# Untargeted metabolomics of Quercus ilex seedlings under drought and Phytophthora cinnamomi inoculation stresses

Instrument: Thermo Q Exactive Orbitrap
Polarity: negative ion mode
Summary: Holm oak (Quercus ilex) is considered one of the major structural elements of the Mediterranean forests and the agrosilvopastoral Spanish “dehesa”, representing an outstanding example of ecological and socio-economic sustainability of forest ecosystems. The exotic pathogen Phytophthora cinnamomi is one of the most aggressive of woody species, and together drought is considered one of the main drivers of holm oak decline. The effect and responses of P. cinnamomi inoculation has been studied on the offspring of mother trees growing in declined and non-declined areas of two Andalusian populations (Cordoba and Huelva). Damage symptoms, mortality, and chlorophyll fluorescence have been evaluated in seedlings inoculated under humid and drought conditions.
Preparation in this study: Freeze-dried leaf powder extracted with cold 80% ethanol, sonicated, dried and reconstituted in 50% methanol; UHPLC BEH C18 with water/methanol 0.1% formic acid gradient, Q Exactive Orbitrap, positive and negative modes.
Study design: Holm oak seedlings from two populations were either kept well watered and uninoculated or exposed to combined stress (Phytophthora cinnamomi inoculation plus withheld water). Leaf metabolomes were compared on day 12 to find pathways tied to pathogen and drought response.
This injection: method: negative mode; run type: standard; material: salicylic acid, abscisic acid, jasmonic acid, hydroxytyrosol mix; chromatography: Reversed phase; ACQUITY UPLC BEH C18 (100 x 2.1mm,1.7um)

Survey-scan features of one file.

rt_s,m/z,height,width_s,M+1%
370,112.9539,8.2e4,25,-
370,158.9280,7.9e4,7,-
370,127.0033,7.6e4,11,-
370,103.9202,7.6e4,32,-
371,261.1339,3.4e5,3,-
371,116.9326,1.2e5,6,-
371,113.0243,5.3e5,8,-
371,113.0162,8.7e4,15,-
371,254.8529,8.5e4,22,-
372,166.9240,2.1e5,45,-
372,316.8530,1.5e5,28,-
372,239.0770,1.4e5,330,-
372,300.8801,1.3e5,11,-
372,278.9370,1.0e5,145,-
373,96.9600,4.7e5,14,-
373,222.9504,2.3e5,45,-
373,368.8675,1.2e5,14,-
373,213.8970,9.8e4,34,-
373,193.0503,8.5e4,16,-
374,101.9336,8.6e5,63,-
374,112.4210,6.4e5,15,-
374,467.8355,1.2e5,59,-
374,101.9806,1.1e5,18,-
374,159.9389,1.0e5,42,-
374,133.0138,7.7e4,38,-
375,257.1391,7.1e5,3,-
375,303.1443,1.6e5,3,-
375,359.8610,9.4e4,30,-
375,335.8905,9.1e4,26,-
375,253.9183,8.7e4,28,-
375,112.4191,8.4e5,4,-
375,113.5551,8.4e5,5,-
375,113.0256,1.8e5,4,-
375,112.9630,1.0e5,19,-
375,163.9410,8.4e4,9,-
376,213.9147,9.2e4,28,-
377,236.8870,4.0e5,285,-
377,248.9721,2.0e5,19,-
377,116.9326,1.3e5,11,-
377,248.9185,1.1e5,14,-
377,404.8739,1.1e5,35,-
377,164.9474,1.0e5,21,-
377,142.9960,9.8e4,19,-
377,390.8497,9.7e4,28,-
377,294.8708,9.7e4,16,-
377,136.9173,8.4e4,26,-
378,222.9153,3.5e5,44,-
378,383.8323,1.2e5,41,-
378,216.8984,1.0e5,41,-
378,246.8942,9.8e4,31,-
378,440.8883,9.7e4,45,-
378,234.9113,8.7e4,41,-
379,309.1339,7.8e5,3,-
379,289.9339,4.1e5,123,-
379,331.1157,2.6e5,3,-
379,163.8971,2.3e5,43,-
379,223.9508,1.1e5,14,-
379,136.8943,1.1e5,42,-
379,113.9844,1.0e5,6,-
379,421.8828,1.0e5,43,-
379,143.9350,1.0e5,24,-
379,187.9415,8.9e4,5,-
379,309.9004,8.8e4,56,-
379,182.8962,8.6e4,41,-
379,446.8547,8.4e4,19,-
379,184.9436,8.4e4,5,-
379,238.9100,8.2e4,17,-
379,248.9733,2.1e5,16,-
379,426.8559,8.5e4,39,-
380,262.8795,2.6e5,61,-
380,266.9245,7.6e4,11,-
382,113.5564,5.8e5,6,-
382,112.4264,1.3e5,28,-
383,300.9314,6.3e5,44,-
383,257.1391,5.5e5,3,-
383,193.9516,3.1e5,154,-
383,312.8847,1.9e5,43,-
383,103.9765,1.2e5,101,-
383,368.9183,1.0e5,36,-
383,248.9726,2.1e5,6,-
383,266.9039,1.2e5,32,-
383,329.8379,1.1e5,122,-
383,359.8708,8.9e4,26,-
383,191.9460,8.8e4,40,-
384,112.4207,9.0e5,8,-
384,112.9456,3.0e5,11,-
385,113.0116,1.5e5,11,-
385,310.8876,1.3e5,7,-
385,158.9282,1.1e5,28,-
385,92.9278,8.4e4,38,-
385,307.0560,7.7e4,3,-
386,145.0868,7.1e5,4,-
386,209.0792,5.2e5,5,-
386,277.0663,1.3e5,4,-
388,257.1027,6.5e5,3,-
388,115.9960,1.6e5,15,-
388,116.9240,1.1e5,42,-
388,135.9017,1.1e5,60,-
388,378.8671,9.1e4,14,-
388,130.9657,9.0e4,28,-
